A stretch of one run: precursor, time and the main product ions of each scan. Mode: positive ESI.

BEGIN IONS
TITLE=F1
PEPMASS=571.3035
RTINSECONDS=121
86.098 41
110.071 53
116.070 36
133.060 96
169.135 47
187.106 158
195.113 39
197.128 72
198.125 39
199.108 110
211.144 45
212.101 43
213.087 165
215.138 463
216.141 88
217.135 49
225.123 93
226.116 40
227.102 223
230.113 999
231.115 103
243.134 267
244.135 88
244.169 36
246.143 45
258.107 54
268.090 116
286.101 65
324.155 115
326.207 41
329.178 54
331.159 37
340.186 65
409.243 44
428.212 62
569.288 157
END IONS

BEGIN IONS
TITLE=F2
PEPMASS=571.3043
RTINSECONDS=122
102.056 35
116.070 27
120.080 29
129.103 57
133.060 54
183.147 33
185.054 31
187.108 214
188.109 28
197.127 64
199.105 60
212.102 32
213.086 130
215.138 480
216.143 68
217.136 34
225.121 42
227.103 127
230.113 999
231.115 98
232.119 31
243.133 211
244.131 51
268.090 115
286.104 51
324.153 38
324.185 39
329.183 100
331.160 36
339.164 41
342.196 34
367.159 38
428.214 45
472.238 37
569.291 63
571.311 33
END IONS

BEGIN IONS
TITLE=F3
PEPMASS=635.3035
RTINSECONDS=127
118.086 98
136.076 298
147.076 198
156.075 92
158.097 103
181.097 273
183.147 100
185.163 121
187.070 185
199.108 123
200.110 86
209.092 115
215.139 265
217.088 92
227.103 181
229.120 107
244.128 743
244.163 365
245.096 117
245.129 130
247.105 85
258.111 91
267.113 109
275.104 86
286.175 285
292.130 202
295.114 91
300.154 311
301.161 124
328.164 180
341.180 999
342.185 204
345.187 123
392.163 201
421.172 155
571.327 191
END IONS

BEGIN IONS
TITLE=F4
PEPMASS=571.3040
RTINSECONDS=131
86.097 40
102.053 21
120.081 23
129.101 26
133.061 57
147.076 22
183.147 33
185.057 24
187.107 190
197.127 88
213.087 142
215.139 474
216.142 63
225.124 40
227.106 54
230.114 999
231.116 124
243.133 253
244.131 86
258.110 28
268.092 82
269.095 23
286.102 50
329.179 53
367.163 25
428.212 28
END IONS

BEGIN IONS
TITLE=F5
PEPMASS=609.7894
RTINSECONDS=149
102.054 50
110.071 60
120.082 49
129.103 96
130.049 49
147.112 83
167.082 73
169.134 90
181.097 130
183.112 126
185.091 66
195.075 59
196.061 119
201.122 56
209.093 130
213.086 99
215.139 999
216.142 120
217.133 288
218.137 61
226.153 104
227.108 77
229.117 243
244.129 84
244.165 473
245.127 49
245.172 72
259.074 127
277.086 138
338.133 120
344.180 59
455.213 66
457.213 54
488.288 136
489.286 58
493.217 49
END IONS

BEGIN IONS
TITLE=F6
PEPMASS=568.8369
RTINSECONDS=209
86.097 25
115.086 54
129.103 87
133.061 80
183.149 36
197.128 29
198.124 80
213.087 182
215.140 23
226.119 391
227.122 46
230.114 999
231.117 101
242.149 21
243.136 69
311.207 25
339.202 181
340.205 38
356.222 29
371.192 23
440.249 43
451.219 23
468.245 262
469.247 66
553.335 31
END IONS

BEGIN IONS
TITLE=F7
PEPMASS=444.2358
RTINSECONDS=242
110.072 225
116.071 999
120.081 249
127.086 345
130.065 96
136.076 704
137.079 113
155.082 700
183.148 308
184.157 100
204.138 172
217.132 612
218.139 138
229.153 457
230.156 130
233.129 350
234.135 100
235.145 181
240.172 119
245.128 454
246.132 113
252.133 250
261.123 344
262.126 105
263.136 93
286.179 168
290.148 91
301.188 99
302.148 111
318.142 137
329.186 95
337.223 184
383.229 161
399.202 236
400.208 106
408.191 135
END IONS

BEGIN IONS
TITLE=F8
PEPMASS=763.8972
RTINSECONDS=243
86.097 33
115.084 30
116.071 26
136.074 31
147.077 200
155.084 53
183.148 115
211.144 63
213.087 30
217.132 81
227.103 79
229.154 99
230.112 75
235.145 65
240.170 38
244.128 999
245.128 207
246.134 34
252.135 41
263.139 84
325.185 49
326.204 148
327.204 26
337.220 100
357.213 57
360.189 63
365.216 138
385.206 32
413.204 35
538.355 56
577.296 32
609.333 53
610.339 32
656.325 109
657.323 38
759.403 30
END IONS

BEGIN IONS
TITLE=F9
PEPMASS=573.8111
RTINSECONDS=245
110.071 102
116.070 146
120.081 235
155.085 84
167.117 85
171.149 951
172.152 161
183.114 83
187.108 143
195.114 168
199.108 190
199.143 441
217.134 280
218.137 97
227.102 312
229.119 84
229.153 188
245.128 200
342.181 196
344.182 240
358.210 96
366.162 119
376.681 83
425.211 173
426.218 492
426.718 274
427.270 94
455.263 204
472.292 198
474.744 999
475.246 590
475.745 200
480.254 99
486.269 84
494.221 98
508.244 85
END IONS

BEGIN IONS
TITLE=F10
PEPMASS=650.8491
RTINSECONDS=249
110.071 290
116.070 377
120.080 524
136.076 283
147.078 212
155.079 426
167.116 209
183.148 999
195.115 247
197.127 295
201.123 664
211.145 756
212.141 318
213.158 216
215.138 381
217.133 311
226.116 380
229.154 989
230.112 853
230.158 212
235.118 201
244.129 983
245.125 519
266.125 245
267.122 293
278.152 326
310.215 223
315.147 205
324.231 230
326.204 323
331.162 203
337.223 334
338.225 212
365.217 257
419.723 254
428.214 422
END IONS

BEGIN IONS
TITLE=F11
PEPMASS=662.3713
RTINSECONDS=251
86.097 40
101.071 42
120.081 52
148.060 47
169.133 51
197.129 81
199.108 76
209.092 61
217.133 39
227.101 49
230.115 45
242.150 47
244.130 35
245.114 999
246.116 100
296.195 75
297.189 46
298.176 132
342.181 121
343.184 46
355.160 54
369.249 50
395.264 41
397.243 192
398.246 37
427.270 35
455.264 118
456.269 35
468.318 41
472.289 50
478.301 34
496.312 153
497.314 58
583.322 174
584.323 49
593.364 57
END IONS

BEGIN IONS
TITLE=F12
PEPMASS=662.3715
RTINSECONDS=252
116.070 97
120.081 96
181.097 98
183.145 49
197.128 83
199.105 95
209.091 57
211.144 61
213.085 58
217.132 92
227.102 100
229.154 120
230.114 93
242.149 78
244.127 111
245.113 999
246.116 190
280.164 53
296.196 96
297.187 60
298.175 263
342.181 198
355.160 63
369.245 66
395.261 64
397.245 206
398.247 50
455.264 192
456.267 63
472.286 51
478.305 49
496.310 152
497.314 75
555.327 68
583.322 225
584.327 99
END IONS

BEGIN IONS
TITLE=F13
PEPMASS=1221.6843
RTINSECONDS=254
183.148 304
204.088 212
229.153 430
230.111 283
244.129 362
245.116 615
296.200 194
326.203 370
360.195 250
365.214 271
366.137 510
373.173 260
383.226 257
428.216 233
453.211 177
455.265 274
473.286 203
492.320 180
555.320 179
568.252 193
583.327 693
584.328 200
713.370 181
766.387 184
781.444 179
827.424 716
828.420 555
829.431 284
926.491 204
926.509 290
977.571 261
978.590 200
979.588 176
1025.556 246
1219.614 204
1221.673 999
END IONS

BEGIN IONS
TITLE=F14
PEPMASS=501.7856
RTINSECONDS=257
86.098 97
120.081 192
127.087 139
136.076 529
137.078 88
148.077 52
155.083 425
183.149 129
185.164 566
186.168 87
211.144 70
213.160 269
217.133 531
218.133 88
229.155 999
230.156 139
233.127 127
240.171 53
245.128 430
246.132 87
252.136 74
261.123 200
263.138 50
268.167 61
286.175 257
287.177 65
302.150 91
315.204 51
337.221 94
342.179 50
358.214 77
383.230 352
384.231 57
390.183 50
399.202 118
408.193 71
END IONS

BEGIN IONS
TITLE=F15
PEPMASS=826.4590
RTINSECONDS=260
169.134 142
197.128 234
199.108 269
217.133 79
227.103 552
229.117 180
229.155 83
230.114 332
244.128 136
245.124 112
247.129 144
296.197 306
298.177 113
331.160 205
342.182 175
344.180 999
345.184 192
395.263 137
397.243 116
430.229 86
454.228 92
455.263 183
456.269 82
472.291 100
486.269 77
496.310 94
527.281 71
555.329 76
583.320 433
584.323 179
608.339 77
626.351 168
707.404 219
708.408 142
725.417 372
726.419 186
END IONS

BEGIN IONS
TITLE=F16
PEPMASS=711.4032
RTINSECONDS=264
116.072 237
120.080 189
129.104 128
155.083 148
183.116 131
183.147 151
197.129 178
199.106 139
211.142 229
213.084 120
213.122 164
213.162 116
215.140 285
225.131 119
227.101 390
229.117 128
229.154 999
230.114 239
230.154 115
244.131 321
245.118 323
246.133 113
286.171 124
296.193 110
298.177 140
326.205 591
327.201 125
337.221 140
340.183 151
344.180 650
345.186 154
360.191 140
383.228 140
397.240 111
480.262 114
583.324 205
END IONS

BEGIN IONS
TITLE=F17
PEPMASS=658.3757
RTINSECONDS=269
98.061 99
120.080 96
129.100 87
148.061 134
183.148 189
195.113 124
197.129 164
199.109 91
211.146 186
215.143 82
217.132 230
229.153 185
230.116 84
245.114 999
246.117 204
263.135 85
295.183 77
296.193 79
308.197 175
326.209 117
342.182 288
343.183 77
344.180 120
358.210 180
395.261 81
409.242 123
427.267 131
455.264 254
456.267 83
523.273 83
537.297 93
583.325 307
584.327 98
620.346 81
621.341 87
638.350 131
END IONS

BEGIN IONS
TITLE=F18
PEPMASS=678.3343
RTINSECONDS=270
110.069 29
116.071 167
117.073 38
120.082 26
155.083 28
169.135 34
183.148 703
184.152 86
197.128 33
209.125 46
211.143 659
212.145 88
215.140 42
226.119 34
229.153 200
230.108 35
240.052 105
244.130 32
245.117 30
252.131 35
258.062 217
259.064 38
325.140 999
326.144 249
326.206 276
327.211 60
328.210 26
353.135 615
354.136 108
355.140 29
450.186 122
451.189 32
535.276 39
563.273 91
564.263 26
678.337 28
END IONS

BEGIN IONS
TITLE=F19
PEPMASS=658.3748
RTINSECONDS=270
116.072 85
120.081 328
136.077 109
148.061 115
167.121 124
169.133 117
181.096 92
183.148 196
195.115 167
197.129 157
209.093 93
211.145 308
213.125 100
217.133 205
227.107 136
229.156 157
233.165 91
245.113 999
246.122 119
308.199 85
337.221 139
341.177 91
342.181 181
343.181 110
344.176 94
355.160 104
409.246 90
427.265 103
455.259 177
472.297 88
486.268 136
537.301 108
555.323 141
583.319 278
584.326 119
638.353 113
END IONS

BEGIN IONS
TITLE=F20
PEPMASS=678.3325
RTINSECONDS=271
116.071 138
120.081 29
183.149 610
184.152 73
211.144 565
212.148 70
229.154 156
240.051 62
244.128 22
258.062 221
259.063 25
307.128 25
308.195 25
325.139 999
326.142 203
326.206 268
327.147 33
327.211 35
353.135 543
354.138 123
450.187 87
451.197 44
535.268 26
563.269 56
564.272 27
678.334 33
END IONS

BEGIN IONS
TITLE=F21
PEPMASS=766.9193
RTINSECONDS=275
130.048 416
136.073 241
155.085 343
169.134 590
183.149 471
197.128 518
199.108 441
211.145 293
212.141 249
213.100 239
215.142 242
217.137 329
227.105 734
229.118 410
229.157 474
230.114 291
244.128 381
245.114 483
292.131 253
296.199 445
310.137 367
342.183 296
344.180 999
356.175 260
381.214 348
409.206 568
410.214 286
411.217 274
455.262 319
472.282 270
481.279 374
508.270 784
509.273 241
554.332 261
583.321 640
584.319 237
END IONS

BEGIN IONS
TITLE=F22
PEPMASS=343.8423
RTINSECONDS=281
82.057 122
84.079 306
93.044 207
99.046 133
110.071 999
111.098 130
115.082 166
116.074 200
120.082 219
129.100 195
130.090 146
161.050 181
163.089 136
167.121 184
170.052 187
173.124 131
181.099 160
183.057 137
184.117 152
193.099 184
195.082 118
199.113 160
217.130 144
221.141 124
222.122 169
227.097 130
231.119 226
234.149 146
244.164 439
245.193 120
266.181 134
276.149 130
278.147 143
324.112 143
331.150 124
341.178 287
END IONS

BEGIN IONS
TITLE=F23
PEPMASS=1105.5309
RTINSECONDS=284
116.073 64
183.148 54
187.105 89
197.125 64
215.135 58
227.104 56
229.115 69
230.114 78
245.119 59
278.154 55
293.116 65
314.182 54
326.167 109
326.209 81
344.179 363
345.185 89
360.210 76
361.193 57
398.181 56
399.203 56
472.233 53
472.268 85
486.257 71
583.322 120
584.332 64
588.305 56
638.345 75
639.407 54
676.395 53
680.359 58
891.488 105
926.487 184
927.512 84
928.487 62
1085.565 59
1105.530 999
END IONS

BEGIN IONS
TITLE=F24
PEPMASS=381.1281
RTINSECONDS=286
84.079 60
93.047 84
97.045 80
100.073 68
101.110 62
103.055 75
105.068 61
106.048 72
110.070 113
123.118 68
129.101 75
130.059 102
132.105 64
134.066 61
138.136 66
139.088 68
142.118 63
148.999 75
151.112 66
183.114 115
186.044 63
215.753 68
217.080 80
240.149 81
249.077 77
254.158 61
258.143 67
303.117 64
316.088 69
329.152 63
338.156 81
355.145 77
356.266 73
363.133 62
379.160 63
381.129 999
END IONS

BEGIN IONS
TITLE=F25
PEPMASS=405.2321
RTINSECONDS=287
112.111 54
120.078 29
130.063 181
132.042 42
147.075 99
158.058 61
167.152 36
169.077 55
169.132 70
185.070 29
195.149 158
211.124 52
211.180 188
214.120 999
214.165 32
215.122 171
223.144 267
224.147 52
227.100 37
229.133 256
230.136 39
231.150 29
239.175 60
243.149 198
244.132 63
292.197 30
293.181 45
294.188 32
296.215 32
324.204 100
325.212 36
342.214 91
343.218 43
352.198 75
370.210 54
391.268 126
END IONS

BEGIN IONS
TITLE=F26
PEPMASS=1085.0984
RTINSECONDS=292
183.147 98
199.104 124
213.079 101
227.100 332
229.115 166
245.127 131
326.206 150
337.221 208
342.180 111
343.195 98
344.180 999
345.185 128
365.217 222
391.228 107
409.249 170
454.222 107
455.256 96
467.268 100
518.286 101
519.296 150
537.302 174
577.287 118
583.324 565
584.327 214
610.349 124
620.329 125
638.350 350
639.345 141
719.333 101
848.464 120
926.495 337
927.500 198
933.523 118
1032.622 174
1033.603 171
1083.550 630
END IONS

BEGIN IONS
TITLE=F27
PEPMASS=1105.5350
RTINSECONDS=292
86.097 56
179.074 66
229.121 57
229.156 121
245.110 121
247.135 57
259.153 63
278.712 72
300.144 57
308.203 96
326.206 112
344.183 122
365.229 76
369.183 66
384.224 74
428.231 81
515.793 58
520.295 63
580.308 80
583.320 89
584.330 92
609.326 77
621.307 70
723.330 62
730.372 60
738.657 57
916.092 59
926.508 58
990.524 63
1057.559 57
1084.561 113
1085.560 85
1102.543 60
1103.557 86
1103.619 92
1105.530 999
END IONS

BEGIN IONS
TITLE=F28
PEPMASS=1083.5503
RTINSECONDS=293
183.144 87
197.132 135
199.107 137
227.104 214
229.151 92
230.121 104
244.137 107
245.121 101
261.115 94
327.204 105
337.220 149
338.222 101
343.192 87
344.179 999
345.182 91
365.211 185
409.237 121
455.258 183
472.233 111
472.282 105
537.297 92
556.274 96
583.320 371
584.325 130
609.336 168
610.340 120
621.332 91
638.360 251
839.423 114
848.460 116
926.497 229
927.490 207
928.497 92
1032.596 169
1033.618 127
1083.558 526
END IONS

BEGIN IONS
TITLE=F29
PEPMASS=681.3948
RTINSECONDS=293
101.069 165
110.071 231
116.071 387
130.064 158
169.132 574
183.150 210
197.126 999
211.138 191
211.181 441
212.105 171
213.160 156
215.141 161
217.119 176
226.150 155
227.103 200
229.143 485
239.172 418
243.150 411
267.122 145
293.187 171
310.206 162
312.189 581
324.204 395
325.131 190
326.203 211
336.228 190
341.178 155
342.214 321
352.200 180
383.190 144
419.263 280
435.299 211
548.327 192
663.391 358
664.393 187
681.395 145
END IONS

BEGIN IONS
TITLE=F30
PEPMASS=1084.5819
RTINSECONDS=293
195.117 145
199.105 213
212.105 139
215.137 259
227.102 348
229.114 236
229.155 200
244.127 153
314.173 162
326.206 210
337.225 387
342.177 352
344.178 999
345.182 250
365.216 246
455.276 185
456.263 143
496.308 151
537.303 149
577.309 155
583.325 439
584.322 300
610.337 226
638.347 368
676.344 161
686.355 191
692.324 146
822.410 166
839.431 240
926.495 497
927.490 271
991.331 143
1032.620 209
1033.614 259
1055.604 143
1056.550 165
END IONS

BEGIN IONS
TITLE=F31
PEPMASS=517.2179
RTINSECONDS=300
110.070 83
116.068 90
120.080 75
133.067 71
134.105 47
146.026 40
154.155 52
164.047 62
166.060 46
174.025 43
187.058 131
198.069 44
199.114 48
223.158 54
226.118 43
229.111 70
229.150 56
231.128 62
239.092 69
245.129 47
252.111 47
257.103 153
261.072 219
262.087 51
275.112 228
279.087 47
289.070 70
307.082 95
318.097 43
327.218 45
372.186 55
374.159 999
375.165 307
376.164 50
402.152 54
458.252 42
END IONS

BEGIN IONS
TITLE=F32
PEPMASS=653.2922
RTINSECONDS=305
116.076 71
120.081 69
129.100 101
132.099 96
136.075 70
157.091 70
173.087 96
195.056 70
213.070 67
217.117 484
229.154 147
244.127 99
245.115 140
251.080 69
266.125 116
278.152 88
280.144 123
296.103 623
297.108 121
298.152 73
307.685 68
313.194 64
315.175 87
324.097 999
325.096 400
326.206 138
330.204 114
344.170 108
376.151 74
384.161 84
423.173 82
437.173 209
438.178 73
439.195 70
537.275 66
622.043 73
END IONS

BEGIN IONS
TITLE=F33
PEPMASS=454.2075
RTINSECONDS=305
84.080 38
94.076 41
110.070 138
116.074 42
128.097 45
129.104 87
136.073 51
143.076 41
155.094 44
156.076 50
158.092 45
167.061 158
168.070 44
169.079 58
178.088 40
180.112 42
185.071 78
195.053 110
212.078 183
213.066 165
214.077 63
229.160 42
245.118 48
249.096 45
251.082 40
263.133 60
280.143 999
281.145 180
282.141 44
296.113 100
297.127 70
308.140 107
310.142 47
314.091 42
349.159 59
366.130 44
END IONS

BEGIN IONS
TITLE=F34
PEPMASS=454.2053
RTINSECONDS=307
84.083 355
97.080 240
107.010 178
110.067 221
120.083 226
129.081 214
130.050 202
136.108 178
158.054 250
159.115 276
169.132 183
174.137 180
177.103 190
194.136 175
195.057 281
212.083 216
213.065 293
215.149 178
233.137 192
241.151 185
251.117 185
252.138 175
253.134 187
254.106 233
261.133 173
277.144 219
280.142 639
281.148 305
296.114 999
296.155 192
308.204 207
316.170 175
330.661 207
366.183 214
388.871 187
417.715 175
END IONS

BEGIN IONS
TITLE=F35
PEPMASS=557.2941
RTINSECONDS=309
101.082 127
116.075 160
132.092 124
157.137 188
164.119 163
167.060 133
174.130 121
183.142 181
200.145 175
201.122 199
207.117 177
212.086 239
213.156 121
217.128 244
223.158 174
244.165 169
245.139 149
246.143 157
249.093 144
263.136 999
264.110 155
275.179 123
276.076 130
277.145 189
280.141 790
281.150 405
282.140 171
295.163 495
296.165 164
301.076 141
308.138 302
330.686 123
360.191 442
384.306 169
435.657 160
441.210 129
END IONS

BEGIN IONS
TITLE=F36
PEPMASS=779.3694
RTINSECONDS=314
121.091 26
122.152 25
130.055 24
149.128 23
167.056 32
171.111 23
182.941 24
183.151 39
185.164 30
187.083 25
198.121 68
226.118 83
227.114 30
258.105 44
280.144 592
281.145 151
282.145 35
308.140 999
309.139 173
310.148 50
342.196 27
355.157 63
355.276 24
359.195 24
375.175 23
451.152 24
454.226 38
455.211 58
472.237 172
473.247 37
501.261 26
543.091 25
593.735 24
644.852 23
777.415 28
779.380 43
END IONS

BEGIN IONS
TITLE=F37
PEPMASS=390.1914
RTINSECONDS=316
84.093 96
110.067 151
115.960 123
118.084 132
120.083 141
129.105 134
146.077 85
147.064 84
149.026 182
157.139 86
167.060 96
173.069 99
175.107 92
183.116 232
185.070 332
189.097 119
195.053 91
203.038 140
207.159 87
209.927 108
213.066 233
222.139 97
226.121 115
246.187 128
276.989 175
280.142 999
281.143 430
298.020 96
308.138 278
309.141 132
321.176 111
322.175 93
328.229 104
345.245 111
375.234 91
386.154 103
END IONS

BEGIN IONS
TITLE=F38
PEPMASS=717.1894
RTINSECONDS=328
101.070 99
133.057 135
136.025 114
136.075 102
159.097 127
186.117 116
201.121 135
216.115 109
230.161 99
268.226 103
310.190 107
360.193 130
387.066 110
397.198 130
454.197 101
485.811 110
537.303 106
586.139 107
587.142 105
622.022 167
627.954 112
639.167 297
641.155 118
644.158 734
645.155 226
646.158 547
647.164 157
657.163 477
658.187 174
659.164 293
661.169 167
670.791 99
671.167 107
683.187 133
702.170 124
717.186 999
END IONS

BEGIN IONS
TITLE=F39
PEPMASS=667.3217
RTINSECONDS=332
76.040 28
86.095 23
102.056 27
120.079 32
166.088 23
167.062 36
167.130 27
183.154 28
185.075 51
186.076 24
195.056 47
208.113 25
213.065 51
217.124 23
218.045 24
227.115 27
229.152 38
245.133 37
263.133 27
264.112 909
265.112 160
265.171 26
266.117 26
277.956 24
292.107 999
293.108 217
294.113 40
308.138 28
396.200 23
439.159 26
440.249 33
473.318 26
502.321 27
618.437 29
622.026 120
623.018 26
END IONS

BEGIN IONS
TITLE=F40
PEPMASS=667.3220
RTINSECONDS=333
120.082 29
167.061 36
173.131 20
185.071 34
195.054 41
213.066 85
214.065 24
230.114 22
264.112 999
265.114 205
266.116 28
292.107 988
292.159 47
293.111 279
294.112 22
439.175 30
622.022 52
END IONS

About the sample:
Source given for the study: environmental samples
MS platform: maXis
Preparation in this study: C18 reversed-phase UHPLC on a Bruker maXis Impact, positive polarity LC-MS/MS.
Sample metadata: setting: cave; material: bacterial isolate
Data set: Cave Bacteria Metabolic Profiling
